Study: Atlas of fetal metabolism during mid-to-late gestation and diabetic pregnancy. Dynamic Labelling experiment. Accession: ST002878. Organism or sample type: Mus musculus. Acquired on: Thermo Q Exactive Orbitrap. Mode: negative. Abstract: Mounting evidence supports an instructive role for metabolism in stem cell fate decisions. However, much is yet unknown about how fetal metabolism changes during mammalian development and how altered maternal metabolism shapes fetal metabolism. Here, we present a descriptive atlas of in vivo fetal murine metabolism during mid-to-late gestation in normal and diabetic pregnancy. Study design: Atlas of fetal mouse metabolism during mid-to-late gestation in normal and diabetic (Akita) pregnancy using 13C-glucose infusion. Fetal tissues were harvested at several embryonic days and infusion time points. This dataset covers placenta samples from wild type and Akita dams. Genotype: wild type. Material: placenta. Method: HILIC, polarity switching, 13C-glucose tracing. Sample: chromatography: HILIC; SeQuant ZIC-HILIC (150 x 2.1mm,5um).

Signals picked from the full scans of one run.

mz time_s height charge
310.8760 205 7.0e4 -
93.0370 205 6.3e4 -
321.0097 205 3.7e4 -
327.0832 205 3.5e4 -
121.0503 205 3.3e4 -
150.0212 205 2.1e4 -
90.0171 209 1.9e5 -
71.0123 209 1.5e5 -
192.0640 209 9.2e4 -
244.9043 209 7.6e4 -
89.0452 209 6.7e4 -
114.0226 209 5.4e4 -
207.0858 209 4.4e4 -
359.1230 209 3.9e4 -
326.1859 209 3.9e4 -
266.0881 209 3.2e4 -
213.0629 209 2.8e4 -
145.0125 209 2.7e4 -
115.0189 212 1.6e5 -
270.9741 212 8.6e4 -
145.9818 212 5.1e4 -
118.0291 212 4.9e4 -
138.0172 212 3.7e4 -
456.8320 212 3.5e4 -
300.1109 212 3.0e4 -
133.0295 212 2.2e4 -
92.0368 215 1.4e5 -
73.0279 215 1.2e5 -
350.8682 215 6.3e4 -
192.9964 215 4.9e4 -
350.1074 215 3.6e4 -
269.2473 215 3.5e4 -
223.0378 215 3.5e4 -
235.0807 215 3.3e4 -
198.9527 215 3.1e4 -
220.9347 215 2.8e4 -
251.0773 215 2.7e4 -
202.0707 215 2.4e4 -
89.0289 219 1.3e5 -
317.1237 219 8.7e4 -
202.0275 219 5.7e4 -
230.1131 219 3.2e4 -
312.1706 219 2.5e4 -
217.0511 222 1.1e5 -
416.8398 222 5.1e4 -
328.0436 222 4.9e4 -
177.0322 222 3.6e4 -
339.1981 222 3.2e4 -
213.1844 222 2.8e4 -
360.0694 225 5.9e4 -
226.0819 225 4.4e4 -
173.9826 229 7.0e4 -
164.0563 229 6.9e4 -
219.0759 229 4.4e4 -
308.1236 229 4.3e4 -
147.0647 229 1.6e4 -
224.0106 229 1.5e4 -
159.0758 232 9.7e4 -
204.0625 232 8.8e4 -
306.0564 232 5.7e4 -
281.2665 232 2.6e4 -
415.1814 232 2.4e4 -
213.0113 232 2.3e4 -
209.0891 232 2.2e4 -
116.9328 232 1.9e4 -
72.0075 232 1.5e4 -
111.0436 232 1.3e4 -
208.0964 232 8.8e3 -
218.1019 235 5.8e4 -
296.0985 235 4.7e4 -
245.0377 235 4.5e4 -
187.0960 235 3.4e4 -
166.0451 235 2.3e4 -
185.0916 235 2.0e4 -
305.0352 235 1.9e4 -
231.0220 235 1.9e4 -
265.1181 235 1.2e4 -
155.0082 238 1.2e5 1
173.0075 238 8.9e4 -
265.0429 238 5.4e4 -
220.0915 238 5.1e4 -
246.8966 238 3.1e4 -
190.0082 238 2.8e4 -
209.0527 238 1.5e4 -
239.0634 238 1.1e4 -
393.9547 238 1.1e4 -
168.0648 238 9.8e3 -
279.0376 241 7.8e4 -
189.0864 241 6.7e4 -
195.0429 241 6.5e4 -
196.0712 241 6.1e4 -
322.1127 241 4.2e4 -
176.0548 241 2.7e4 -
281.0347 241 2.5e4 -
295.9725 241 2.3e4 -
218.0186 241 2.2e4 -
200.0550 241 2.0e4 -
180.9245 241 2.0e4 -
128.0283 241 1.6e4 -
286.8890 241 1.5e4 -
246.0558 241 1.5e4 -
153.0288 241 1.4e4 -
401.9363 241 1.2e4 -
248.8937 241 1.0e4 -
243.0608 245 1.9e5 1
110.0344 245 3.1e4 -
302.9684 245 2.8e4 -
110.0231 245 2.5e4 -
447.2073 245 2.1e4 -
210.0427 245 1.6e4 -
411.1247 245 1.4e4 -
166.0063 245 1.1e4 -
245.0765 248 1.6e5 1
204.9116 248 1.0e5 -
198.1120 248 6.3e4 -
197.0041 248 5.6e4 -
91.0385 248 3.7e4 -
253.0486 248 3.5e4 -
262.9761 248 3.3e4 -
136.0265 248 3.1e4 -
140.9846 248 3.1e4 -
150.0114 248 2.5e4 -
206.0045 248 2.5e4 -
390.1135 248 2.3e4 -
236.9967 248 2.1e4 -
172.9855 248 1.9e4 -
174.0392 248 1.8e4 -
201.1116 248 1.8e4 -
273.9909 248 1.4e4 -
278.9501 248 1.4e4 -
299.1219 248 1.1e4 -
413.1658 248 1.1e4 -
186.0762 248 1.0e4 -
150.0156 251 1.1e5 -
404.1289 251 7.9e4 -
313.1367 251 6.5e4 -
144.0286 251 5.7e4 -
126.0180 251 5.2e4 -
208.0188 251 2.9e4 -
255.9802 251 2.9e4 -
137.0226 251 2.7e4 -
283.1625 251 2.5e4 -
182.0113 251 2.4e4 -
455.0822 251 2.1e4 -
139.0495 251 1.9e4 -
334.0251 251 1.9e4 -
318.0803 251 1.6e4 -
178.9323 251 1.6e4 -
70.0283 251 1.4e4 -
146.0502 251 1.3e4 -
291.1985 251 1.3e4 -
108.0200 251 8.5e3 -
144.0438 254 1.5e5 -
98.0232 254 1.2e5 -
168.0261 254 1.1e5 -
207.0760 254 1.1e5 -
122.9741 254 7.9e4 -
343.1104 254 7.1e4 -
84.0439 254 3.8e4 -
82.0283 254 3.8e4 -
406.1451 254 3.7e4 -
219.0970 254 3.6e4 -
127.0496 254 3.6e4 -
229.0579 254 3.5e4 -
176.0006 254 3.4e4 -
329.0948 254 3.3e4 -
250.0557 254 1.9e4 -
253.1182 254 1.7e4 -
418.1815 254 1.6e4 -
162.0658 254 1.5e4 -
185.0552 254 1.4e4 -
269.1018 254 1.3e4 -
169.0602 254 1.1e4 -
74.0232 257 1.8e5 -
221.0651 257 9.9e4 -
185.0204 257 8.1e4 -
104.0337 257 5.4e4 -
174.0154 257 3.4e4 -
170.0781 257 3.2e4 -
225.0536 257 3.0e4 -
113.0592 257 2.9e4 -
381.2011 257 2.4e4 -
176.0702 257 2.0e4 -
310.9720 257 1.9e4 -
172.0962 257 1.7e4 -
250.0354 257 1.5e4 -
142.0493 257 1.3e4 -
146.0345 257 1.3e4 -
242.1747 257 1.3e4 -
215.0534 257 1.3e4 -
126.0544 257 1.1e4 -
223.1074 257 1.1e4 -
278.1232 257 1.0e4 -
337.0426 261 1.5e5 1
161.0438 261 1.1e5 -
203.0658 261 8.8e4 -
205.0079 261 6.9e4 -
158.0806 261 6.4e4 -
131.0827 261 5.8e4 -
204.9690 261 4.8e4 -
366.1022 261 4.8e4 -
288.9905 261 3.8e4 -
246.9799 261 3.5e4 -
226.0818 261 3.2e4 -
437.0719 261 3.1e4 -
102.0625 261 2.8e4 -
159.0282 261 2.7e4 -
253.0373 261 2.0e4 -
155.1060 261 1.7e4 -
169.0853 261 1.4e4 -
221.0804 261 1.4e4 -
255.0871 261 1.3e4 -
305.2141 261 1.1e4 -
113.0228 264 1.0e5 -
149.0438 264 9.3e4 -
224.0889 264 7.7e4 -
286.0895 264 5.7e4 -
183.0258 264 5.7e4 -
143.0333 264 5.4e4 -
137.0340 264 4.8e4 -
141.0151 264 3.0e4 -
180.0988 264 2.9e4 -
123.0048 264 2.1e4 -
130.1018 264 1.9e4 -
220.8856 264 1.8e4 -
156.9503 264 1.6e4 -
255.1086 264 1.6e4 -
386.1801 264 1.6e4 -
97.0279 264 1.5e4 -
248.0784 264 1.4e4 -
125.0229 264 1.2e4 -
96.9911 264 1.0e4 -
229.0704 264 9.7e3 -
75.0072 267 1.9e5 -
103.0133 267 1.3e5 -
142.9945 267 9.0e4 -
230.0566 267 5.8e4 -
393.0825 267 4.4e4 -
270.1005 267 3.1e4 -
213.0300 267 2.9e4 -
166.0454 267 2.8e4 -
141.0904 267 1.7e4 -
256.0924 267 1.7e4 -
185.0052 267 1.4e4 -
226.0957 267 1.4e4 -
99.0072 271 1.0e5 -
342.1210 271 1.0e5 -
294.9919 271 7.5e4 -
182.0555 271 3.3e4 -
404.1654 271 2.4e4 -
186.1119 271 2.4e4 -
293.9959 271 2.2e4 -
240.1420 271 2.0e4 -
351.0542 271 1.7e4 -
133.0502 271 1.7e4 -
182.9870 271 1.6e4 -
94.9759 271 1.4e4 -
183.1010 271 1.2e4 -
155.0445 274 1.5e5 -
100.0388 274 1.3e5 -
322.0585 274 1.1e5 -
188.0345 274 7.6e4 -
157.0238 274 5.7e4 -
180.0320 274 4.7e4 -
166.0601 274 4.0e4 -
470.1866 274 3.5e4 -
176.1024 274 2.8e4 -
359.1226 274 2.5e4 -
305.0278 274 2.5e4 -
196.0553 274 2.1e4 -
241.2159 274 2.1e4 -
160.1237 274 1.9e4 -
249.0535 274 1.8e4 -
478.1589 274 1.8e4 -
406.1322 277 1.4e5 1
113.0340 277 1.1e5 -
158.1169 277 1.0e5 -
116.0652 277 1.0e5 -
301.1188 277 8.4e4 -
270.0823 277 6.9e4 1
225.0977 277 5.7e4 -
348.0893 277 4.6e4 -
265.1213 277 4.5e4 -
293.1130 277 4.2e4 -
281.0876 277 3.8e4 -
192.0320 277 3.1e4 -
324.1645 277 3.1e4 -
307.1034 277 3.0e4 -
422.1062 277 2.8e4 -
116.0635 277 2.8e4 -
130.0936 277 2.1e4 -
249.1482 277 2.1e4 -
176.0371 277 1.5e4 -
138.0543 277 1.5e4 -
699.3249 277 1.4e4 -
785.1494 277 1.3e4 -
259.1286 280 1.6e5 1
160.0962 280 1.6e5 1
264.1075 280 1.5e5 -
187.0834 280 1.2e5 -
304.1024 280 8.3e4 -
615.3427 280 7.2e4 -
268.0692 280 6.6e4 -
849.4996 280 4.0e4 -
267.0603 280 3.1e4 -
220.1175 280 2.9e4 -
584.3006 280 2.8e4 -
217.0146 280 2.6e4 -
173.0247 280 2.2e4 -
103.0578 280 2.0e4 -
168.0801 280 2.0e4 -
307.1649 280 2.0e4 -
582.2463 280 1.9e4 -
233.0765 280 1.7e4 -
118.0767 280 1.7e4 -
250.1436 280 1.6e4 -
155.0696 280 1.5e4 -
215.0658 280 1.4e4 -
155.0809 280 1.3e4 -
208.0964 280 1.2e4 -
160.0598 283 1.4e5 -
384.1505 283 1.0e5 1
140.0700 283 6.5e4 -
381.1860 283 5.8e4 -
159.0910 283 5.5e4 -
419.0616 283 5.4e4 -
498.2642 283 5.2e4 -
732.4216 283 4.3e4 1
116.0751 283 4.2e4 -
178.0530 283 3.6e4 -
203.0890 283 3.4e4 -
199.0362 283 3.4e4 -
966.5778 283 3.1e4 -
112.9840 283 3.0e4 -
406.1963 283 2.8e4 -
265.0557 283 2.6e4 -
302.1859 283 2.6e4 -
211.1073 283 2.6e4 -
266.1143 283 2.6e4 -
138.9690 283 2.5e4 -
190.0705 283 2.3e4 -
283.1320 283 2.3e4 -
170.0807 283 2.2e4 -
215.0910 283 1.9e4 -
176.0911 283 1.9e4 -
165.0755 283 1.9e4 -
228.0975 283 1.9e4 -
266.0882 283 1.8e4 -
78.9653 283 1.8e4 -
178.0623 283 1.8e4 -
178.0782 283 1.7e4 -
869.4276 283 1.4e4 -
178.9923 283 1.4e4 -
418.0654 283 1.3e4 -
171.0758 286 1.5e5 -
763.4634 286 1.5e5 1
81.0443 286 1.4e5 -
529.3061 286 1.3e5 1
171.0646 286 1.3e5 -
241.0371 286 1.1e5 1
646.3848 286 1.1e5 1
116.0744 286 1.0e5 -
198.9903 286 9.6e4 -
127.0748 286 8.7e4 -
325.1124 286 8.2e4 -
125.0340 286 8.1e4 -
86.0232 286 7.9e4 -
142.0645 286 7.9e4 -
134.0806 286 6.7e4 -
141.0653 286 6.6e4 -
128.0700 286 6.3e4 -
267.0332 286 4.7e4 -
262.0531 286 4.2e4 -
964.5242 286 4.1e4 1
189.0752 286 4.1e4 -
181.0351 286 3.9e4 -
204.0784 286 2.8e4 -
635.2702 286 2.8e4 -
200.1026 286 2.7e4 -
162.0754 286 2.4e4 -
182.0477 286 2.4e4 -
294.1777 286 2.1e4 -
209.0652 286 2.1e4 -
174.0755 286 2.1e4 -
227.0910 286 2.1e4 -
752.3486 286 2.0e4 -
172.0962 286 2.0e4 -
188.0913 286 1.7e4 -
143.0445 286 1.7e4 -
207.0492 286 1.7e4 -
184.0601 286 1.6e4 -
244.1178 286 1.5e4 -
253.0179 289 1.8e5 -
880.5420 289 1.6e5 1
216.0975 289 1.4e5 -
116.0665 289 1.3e5 -
434.2095 289 1.2e5 1
295.1494 289 1.1e5 -
116.0659 289 1.0e5 -
730.3669 289 8.1e4 1
